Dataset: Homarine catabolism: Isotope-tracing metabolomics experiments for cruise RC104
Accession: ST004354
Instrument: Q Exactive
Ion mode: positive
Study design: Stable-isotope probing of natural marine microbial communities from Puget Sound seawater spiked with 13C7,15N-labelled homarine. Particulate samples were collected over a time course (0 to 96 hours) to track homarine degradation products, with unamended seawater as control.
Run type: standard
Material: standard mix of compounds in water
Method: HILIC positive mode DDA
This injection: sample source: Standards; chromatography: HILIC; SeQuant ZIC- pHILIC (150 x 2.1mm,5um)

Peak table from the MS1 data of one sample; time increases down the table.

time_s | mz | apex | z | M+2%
868 | 256.0300 | 2.7e4 | - | -
868 | 141.0065 | 8.1e3 | - | -
868 | 113.0712 | 7.3e3 | - | -
870 | 125.0471 | 1.5e4 | - | -
870 | 83.0393 | 9.2e3 | - | -
871 | 115.0601 | 2.3e4 | - | -
871 | 187.0002 | 1.1e4 | - | -
871 | 418.9516 | 9.9e3 | - | -
871 | 202.0396 | 9.8e3 | - | -
872 | 184.0373 | 1.6e4 | - | -
872 | 134.0964 | 1.1e4 | - | -
872 | 272.0987 | 1.1e4 | - | -
872 | 210.0583 | 1.0e4 | - | -
872 | 165.1465 | 7.6e3 | - | -
872 | 138.0661 | 6.7e3 | - | -
874 | 241.9987 | 8.5e3 | - | -
874 | 290.2687 | 8.4e3 | - | -
874 | 119.0398 | 7.6e3 | - | -
874 | 544.9374 | 7.6e3 | - | -
874 | 164.0332 | 7.1e3 | - | -
875 | 103.0869 | 1.1e4 | - | -
875 | 114.1046 | 1.1e4 | - | -
875 | 88.0890 | 9.7e3 | - | -
875 | 142.1226 | 9.5e3 | - | -
875 | 316.9952 | 9.0e3 | - | -
878 | 123.0163 | 1.3e4 | - | -
878 | 123.1123 | 1.3e4 | - | -
878 | 352.2591 | 1.1e4 | - | -
878 | 626.9096 | 1.0e4 | - | -
878 | 194.0775 | 8.6e3 | - | -
878 | 97.0013 | 8.2e3 | - | -
878 | 300.9654 | 7.8e3 | - | -
878 | 122.9685 | 7.6e3 | - | -
880 | 159.0302 | 1.2e4 | - | -
880 | 165.0120 | 1.1e4 | - | -
880 | 149.1173 | 9.1e3 | - | -
880 | 139.0502 | 7.8e3 | - | -
880 | 160.0228 | 7.5e3 | - | -
880 | 228.0189 | 7.3e3 | - | -
881 | 111.5411 | 8.5e3 | - | -
881 | 499.9510 | 7.5e3 | - | -
881 | 90.0554 | 7.1e3 | - | -
882 | 142.0480 | 2.2e4 | - | -
882 | 158.1540 | 1.2e4 | - | -
882 | 229.9498 | 8.6e3 | - | -
883 | 123.3940 | 2.1e4 | - | -
883 | 115.0601 | 1.9e4 | - | -
883 | 183.0807 | 1.1e4 | - | -
883 | 112.0996 | 8.1e3 | - | -
883 | 104.9082 | 7.6e3 | - | -
883 | 128.1183 | 7.2e3 | - | -
883 | 291.0224 | 7.0e3 | - | -
885 | 525.8928 | 1.1e4 | - | -
885 | 94.0396 | 9.8e3 | - | -
885 | 269.9738 | 9.1e3 | - | -
885 | 125.0289 | 8.2e3 | - | -
885 | 280.9986 | 8.1e3 | - | -
886 | 123.3938 | 1.7e4 | - | -
886 | 123.0658 | 1.4e4 | - | -
886 | 375.1158 | 1.0e4 | - | -
886 | 390.9394 | 8.4e3 | - | -
886 | 127.0172 | 8.0e3 | - | -
886 | 126.0662 | 7.9e3 | - | -
886 | 109.1015 | 7.5e3 | - | -
886 | 98.0717 | 6.7e3 | - | -
888 | 301.9517 | 8.7e3 | - | -
888 | 126.0204 | 8.6e3 | - | -
888 | 256.9754 | 7.9e3 | - | -
888 | 181.1627 | 6.6e3 | - | -
889 | 139.0073 | 1.2e4 | - | -
889 | 195.0250 | 1.1e4 | - | -
889 | 141.0400 | 9.2e3 | - | -
889 | 454.9604 | 9.0e3 | - | -
889 | 72.0775 | 8.6e3 | - | -
889 | 164.1061 | 8.1e3 | - | -
890 | 83.0561 | 1.1e4 | - | -
890 | 75.0941 | 1.1e4 | - | -
890 | 208.0734 | 1.0e4 | - | -
890 | 83.0656 | 9.5e3 | - | -
890 | 197.9947 | 8.1e3 | - | -
890 | 184.1444 | 7.5e3 | - | -
892 | 215.0890 | 2.0e4 | - | -
892 | 123.1120 | 1.7e4 | - | -
892 | 311.9659 | 1.0e4 | - | -
892 | 255.9622 | 7.7e3 | - | -
892 | 353.9807 | 7.6e3 | - | -
893 | 226.0240 | 8.8e3 | - | -
894 | 368.9576 | 1.4e4 | - | -
894 | 172.1524 | 1.2e4 | - | -
894 | 330.9751 | 1.2e4 | - | -
894 | 107.0607 | 8.2e3 | - | -
894 | 253.9521 | 7.0e3 | - | -
896 | 200.0446 | 1.1e4 | - | -
896 | 470.9379 | 7.9e3 | - | -
896 | 304.9367 | 6.6e3 | - | -
897 | 139.0280 | 1.5e4 | - | -
897 | 499.9513 | 1.2e4 | - | -
897 | 230.2476 | 9.8e3 | - | -
897 | 217.1069 | 9.8e3 | - | -
897 | 145.0276 | 9.6e3 | - | -
897 | 104.9081 | 8.0e3 | - | -
899 | 168.0502 | 1.8e4 | - | -
899 | 329.9639 | 1.3e4 | - | -
899 | 97.0845 | 1.0e4 | - | -
899 | 285.9885 | 9.4e3 | - | -
899 | 103.5516 | 7.7e3 | - | -
900 | 210.0582 | 9.9e3 | - | -
900 | 224.9873 | 9.6e3 | - | -
900 | 74.0929 | 9.2e3 | - | -
900 | 167.0126 | 9.0e3 | - | -
900 | 640.0446 | 8.8e3 | - | -
902 | 123.0152 | 1.5e4 | - | -
902 | 649.8815 | 1.1e4 | - | -
902 | 500.9475 | 1.0e4 | - | -
902 | 280.0019 | 9.9e3 | - | -
902 | 106.0528 | 9.7e3 | - | -
902 | 301.9517 | 9.6e3 | - | -
902 | 642.8872 | 9.1e3 | - | -
902 | 99.0556 | 9.1e3 | - | -
903 | 142.0478 | 1.8e4 | - | -
904 | 394.0065 | 1.6e4 | - | -
904 | 97.0013 | 1.1e4 | - | -
904 | 243.0163 | 1.1e4 | - | -
904 | 149.1172 | 9.3e3 | - | -
904 | 294.9786 | 9.2e3 | - | -
904 | 168.0253 | 8.9e3 | - | -
906 | 123.3938 | 1.9e4 | - | -
906 | 202.0396 | 1.0e4 | - | -
906 | 153.0505 | 1.0e4 | - | -
906 | 158.0964 | 9.4e3 | - | -
906 | 409.9840 | 9.4e3 | - | -
906 | 99.0920 | 8.0e3 | - | -
907 | 104.0495 | 1.1e4 | - | -
907 | 88.0890 | 1.0e4 | - | -
907 | 120.0327 | 1.0e4 | - | -
907 | 259.0081 | 9.9e3 | - | -
907 | 234.1851 | 9.8e3 | - | -
907 | 452.9276 | 7.1e3 | - | -
907 | 199.1692 | 7.0e3 | - | -
907 | 241.9991 | 6.5e3 | - | -
908 | 280.9986 | 1.3e4 | - | -
908 | 544.9375 | 1.3e4 | - | -
908 | 112.0620 | 1.1e4 | - | -
908 | 525.8932 | 7.8e3 | - | -
908 | 124.0587 | 7.7e3 | - | -
909 | 156.9826 | 2.5e4 | - | -
909 | 123.0657 | 1.3e4 | - | -
909 | 101.0281 | 7.1e3 | - | -
911 | 215.0871 | 1.7e4 | - | -
911 | 502.9143 | 1.3e4 | - | -
911 | 415.9811 | 1.1e4 | - | -
911 | 240.9855 | 8.3e3 | - | -
911 | 384.4026 | 8.1e3 | - | -
912 | 438.9975 | 2.2e4 | - | -
912 | 308.9901 | 1.2e4 | - | -
912 | 72.0775 | 8.4e3 | - | -
912 | 300.9653 | 8.1e3 | - | -
912 | 109.1015 | 7.1e3 | - | -
912 | 669.8650 | 6.7e3 | - | -
913 | 122.6883 | 2.1e4 | - | -
913 | 123.3938 | 2.0e4 | - | -
913 | 517.8909 | 1.5e4 | - | -
913 | 228.0187 | 8.7e3 | - | -
913 | 126.0662 | 7.3e3 | - | -
913 | 185.0575 | 7.1e3 | - | -
915 | 315.0035 | 1.5e4 | - | -
915 | 105.0743 | 1.3e4 | - | -
915 | 123.1123 | 1.2e4 | - | -
915 | 83.0393 | 1.0e4 | - | -
916 | 91.0296 | 2.4e4 | - | -
916 | 142.0479 | 1.9e4 | - | -
916 | 139.0282 | 1.4e4 | - | -
916 | 62.9825 | 7.7e3 | - | -
916 | 164.0340 | 7.5e3 | - | -
918 | 375.1158 | 9.7e3 | - | -
918 | 225.0373 | 9.0e3 | - | -
918 | 164.1056 | 8.1e3 | - | -
919 | 164.0803 | 3.1e4 | - | -
919 | 74.1012 | 1.2e4 | - | -
919 | 72.0854 | 9.0e3 | - | -
919 | 105.0702 | 8.7e3 | - | -
919 | 193.1334 | 8.4e3 | - | -
919 | 303.9588 | 8.1e3 | - | -
919 | 123.0240 | 6.6e3 | - | -
920 | 122.9686 | 1.2e4 | - | -
920 | 258.1269 | 1.1e4 | - | -
920 | 202.0397 | 1.1e4 | - | -
920 | 112.0508 | 1.1e4 | - | -
920 | 257.1527 | 8.2e3 | - | -
920 | 518.8920 | 8.1e3 | - | -
920 | 163.9564 | 7.8e3 | - | -
920 | 99.0557 | 7.7e3 | - | -
920 | 208.1695 | 6.9e3 | - | -
922 | 304.2479 | 9.9e3 | - | -
922 | 113.0712 | 8.1e3 | - | -
922 | 175.1228 | 7.5e3 | - | -
922 | 744.0818 | 6.8e3 | - | -
923 | 242.9956 | 1.8e4 | - | -
923 | 74.5312 | 1.7e4 | - | -
923 | 219.9892 | 1.1e4 | - | -
923 | 83.0658 | 1.1e4 | - | -
923 | 210.0582 | 9.9e3 | - | -
923 | 94.0515 | 9.9e3 | - | -
923 | 358.2009 | 8.7e3 | - | -
923 | 241.0224 | 7.7e3 | - | -
923 | 434.9290 | 7.1e3 | - | -
924 | 115.0592 | 2.7e4 | - | -
924 | 346.9497 | 1.3e4 | - | -
924 | 416.9777 | 1.1e4 | - | -
924 | 198.1276 | 1.0e4 | - | -
924 | 626.9093 | 9.3e3 | - | -
924 | 165.0120 | 8.1e3 | - | -
924 | 219.0473 | 7.4e3 | - | -
926 | 181.1627 | 9.6e3 | - | -
926 | 374.9619 | 8.1e3 | - | -
927 | 649.8813 | 1.1e4 | - | -
927 | 98.9846 | 1.0e4 | - | -
927 | 329.9640 | 9.8e3 | - | -
928 | 208.0736 | 1.0e4 | - | -
928 | 138.9687 | 7.8e3 | - | -
928 | 183.0807 | 6.8e3 | - | -
930 | 83.0561 | 1.2e4 | - | -
930 | 241.9987 | 9.7e3 | - | -
930 | 72.0775 | 9.2e3 | - | -
930 | 229.1990 | 7.5e3 | - | -
930 | 101.0349 | 7.5e3 | - | -
931 | 123.3939 | 1.8e4 | - | -
931 | 156.1495 | 1.6e4 | - | -
931 | 97.0846 | 9.7e3 | - | -
931 | 247.9830 | 8.0e3 | - | -
931 | 104.0306 | 7.5e3 | - | -
931 | 238.0348 | 6.9e3 | - | -
932 | 237.0007 | 1.7e4 | - | -
932 | 139.0282 | 1.2e4 | - | -
932 | 170.0268 | 9.7e3 | - | -
932 | 165.0303 | 8.9e3 | - | -
932 | 353.9808 | 8.7e3 | - | -
932 | 141.0220 | 7.8e3 | - | -
932 | 226.1800 | 7.7e3 | - | -
932 | 350.0167 | 7.0e3 | - | -
934 | 76.0763 | 1.2e4 | - | -
934 | 319.1153 | 1.2e4 | - | -
934 | 96.0448 | 1.1e4 | - | -
934 | 158.0316 | 7.5e3 | - | -
934 | 112.0998 | 7.2e3 | - | -
934 | 108.0578 | 7.1e3 | - | -
934 | 329.9794 | 6.8e3 | - | -
934 | 144.0309 | 6.8e3 | - | -
935 | 123.0654 | 1.4e4 | - | -
935 | 344.9551 | 1.1e4 | - | -
935 | 154.0050 | 7.8e3 | - | -
935 | 101.0532 | 7.3e3 | - | -
935 | 179.1623 | 7.1e3 | - | -
935 | 304.9368 | 6.5e3 | - | -
936 | 210.0583 | 1.2e4 | - | -
936 | 455.9615 | 9.5e3 | - | -
938 | 228.0188 | 1.1e4 | - | -
939 | 236.0956 | 1.3e4 | - | -
939 | 418.9516 | 1.2e4 | - | -
939 | 274.2738 | 1.1e4 | - | -
939 | 525.8927 | 1.1e4 | - | -
939 | 120.0327 | 8.2e3 | - | -
939 | 89.0602 | 7.0e3 | - | -
940 | 523.8952 | 1.7e4 | - | -
940 | 68.0502 | 1.4e4 | - | -
940 | 111.5412 | 9.8e3 | - | -
940 | 142.1226 | 8.0e3 | - | -
940 | 227.0622 | 7.8e3 | - | -
940 | 138.0661 | 7.6e3 | - | -
940 | 669.8655 | 7.4e3 | - | -
942 | 164.0532 | 3.0e4 | - | -
942 | 83.0380 | 1.7e4 | - | -
942 | 209.0519 | 1.2e4 | - | -
942 | 162.9844 | 1.1e4 | - | -
942 | 158.1540 | 1.0e4 | - | -
942 | 181.1627 | 9.4e3 | - | -
942 | 234.1850 | 9.0e3 | - | -
942 | 183.0727 | 7.7e3 | - | -
943 | 112.0759 | 1.4e4 | - | -
943 | 83.0393 | 1.3e4 | - | -
943 | 415.9812 | 9.7e3 | - | -
943 | 375.1157 | 8.4e3 | - | -
943 | 175.1229 | 8.1e3 | - | -
943 | 95.0859 | 7.8e3 | - | -
943 | 73.0654 | 7.7e3 | - | -
943 | 165.1466 | 7.4e3 | - | -
945 | 97.0400 | 1.3e4 | - | -
945 | 343.2951 | 1.1e4 | - | -
945 | 164.0279 | 1.1e4 | - | -
945 | 112.0508 | 9.3e3 | - | -
945 | 94.0518 | 9.1e3 | - | -
945 | 240.9855 | 8.1e3 | - | -
945 | 199.0126 | 6.7e3 | - | -
946 | 127.0173 | 1.1e4 | - | -
946 | 454.9603 | 9.3e3 | - | -
946 | 145.0276 | 9.3e3 | - | -
947 | 123.0158 | 1.5e4 | - | -
947 | 358.2009 | 9.6e3 | - | -
947 | 164.1063 | 7.7e3 | - | -
947 | 470.9380 | 6.9e3 | - | -
948 | 156.9826 | 2.6e4 | - | -
948 | 142.0018 | 1.8e4 | - | -
948 | 114.9555 | 1.5e4 | - | -
948 | 113.0712 | 1.1e4 | - | -
948 | 186.1851 | 1.0e4 | - | -
948 | 280.0019 | 1.0e4 | - | -
948 | 90.0554 | 9.5e3 | - | -
948 | 131.0815 | 9.2e3 | - | -
948 | 147.0077 | 8.9e3 | - | -
948 | 747.8303 | 7.6e3 | - | -
950 | 91.5428 | 1.4e4 | - | -
951 | 308.9901 | 1.3e4 | - | -
951 | 642.8869 | 9.9e3 | - | -
951 | 105.0702 | 9.4e3 | - | -
951 | 304.9927 | 8.2e3 | - | -
951 | 329.9640 | 7.2e3 | - | -
953 | 186.0542 | 8.8e3 | - | -
953 | 285.9887 | 8.1e3 | - | -
953 | 193.1335 | 7.3e3 | - | -
954 | 648.8845 | 1.3e4 | - | -
954 | 153.0505 | 1.1e4 | - | -
954 | 101.0533 | 9.7e3 | - | -
955 | 125.0470 | 1.8e4 | - | -
955 | 118.1228 | 1.1e4 | - | -
955 | 136.9708 | 9.7e3 | - | -
955 | 154.0049 | 9.6e3 | - | -
955 | 241.0230 | 8.8e3 | - | -
957 | 103.0869 | 1.1e4 | - | -
957 | 375.1159 | 9.6e3 | - | -
957 | 128.1071 | 7.8e3 | - | -
957 | 117.1024 | 7.7e3 | - | -
958 | 256.2633 | 1.1e4 | - | -
958 | 329.9786 | 9.4e3 | - | -
958 | 185.0575 | 7.4e3 | - | -
959 | 215.0891 | 2.2e4 | - | -
959 | 271.9735 | 9.2e3 | - | -
959 | 434.9292 | 9.0e3 | - | -
959 | 256.9755 | 7.0e3 | - | -
959 | 227.0248 | 6.8e3 | - | -
960 | 409.9839 | 1.2e4 | - | -
960 | 97.0013 | 1.1e4 | - | -
960 | 236.9531 | 9.7e3 | - | -
960 | 229.9497 | 9.6e3 | - | -
960 | 98.9888 | 9.4e3 | - | -
960 | 200.0447 | 8.8e3 | - | -
960 | 88.0891 | 7.9e3 | - | -
960 | 603.8938 | 7.5e3 | - | -
960 | 164.0337 | 7.4e3 | - | -
960 | 289.9840 | 7.4e3 | - | -
960 | 179.0637 | 7.3e3 | - | -
962 | 104.0495 | 1.4e4 | - | -
962 | 73.0785 | 9.4e3 | - | -
962 | 181.9942 | 8.1e3 | - | -
962 | 122.9131 | 6.6e3 | - | -
962 | 268.0263 | 6.5e3 | - | -
963 | 126.0204 | 1.3e4 | - | -
963 | 208.0742 | 1.1e4 | - | -
963 | 168.0253 | 8.8e3 | - | -
963 | 200.0342 | 8.7e3 | - | -
963 | 225.0373 | 8.3e3 | - | -
963 | 160.0227 | 7.7e3 | - | -
963 | 254.9655 | 7.5e3 | - | -
963 | 669.8654 | 7.5e3 | - | -
963 | 111.5410 | 7.4e3 | - | -
963 | 77.0392 | 6.9e3 | - | -
965 | 269.9738 | 9.8e3 | - | -
965 | 220.9193 | 7.3e3 | - | -
966 | 180.0728 | 2.7e4 | - | -
966 | 499.9511 | 1.1e4 | - | -
966 | 158.1540 | 9.1e3 | - | -
966 | 128.1183 | 7.7e3 | - | -
966 | 240.1421 | 7.0e3 | - | -
966 | 324.2167 | 7.0e3 | - | -
967 | 176.0254 | 1.0e4 | - | -
969 | 62.9825 | 8.8e3 | - | -
969 | 202.0397 | 8.8e3 | - | -
969 | 626.9091 | 8.2e3 | - | -
969 | 134.1175 | 7.0e3 | - | -
970 | 83.0393 | 9.9e3 | - | -
970 | 105.0743 | 9.7e3 | - | -
972 | 274.2738 | 1.0e4 | - | -
972 | 329.9785 | 9.6e3 | - | -
972 | 259.0080 | 7.9e3 | - | -
972 | 224.9873 | 7.6e3 | - | -
973 | 115.0602 | 2.5e4 | - | -
973 | 344.9552 | 1.2e4 | - | -
973 | 316.9951 | 9.6e3 | - | -
973 | 256.9754 | 6.7e3 | - | -
973 | 162.9844 | 6.7e3 | - | -
975 | 222.0239 | 1.5e4 | - | -
975 | 358.2009 | 8.2e3 | - | -
975 | 97.0846 | 8.1e3 | - | -
975 | 88.1126 | 7.8e3 | - | -
976 | 115.0590 | 2.7e4 | - | -
976 | 142.0480 | 2.1e4 | - | -
976 | 131.0815 | 1.0e4 | - | -
976 | 167.0127 | 8.0e3 | - | -
976 | 98.9846 | 7.0e3 | - | -
977 | 123.0656 | 1.5e4 | - | -
977 | 261.1431 | 1.1e4 | - | -
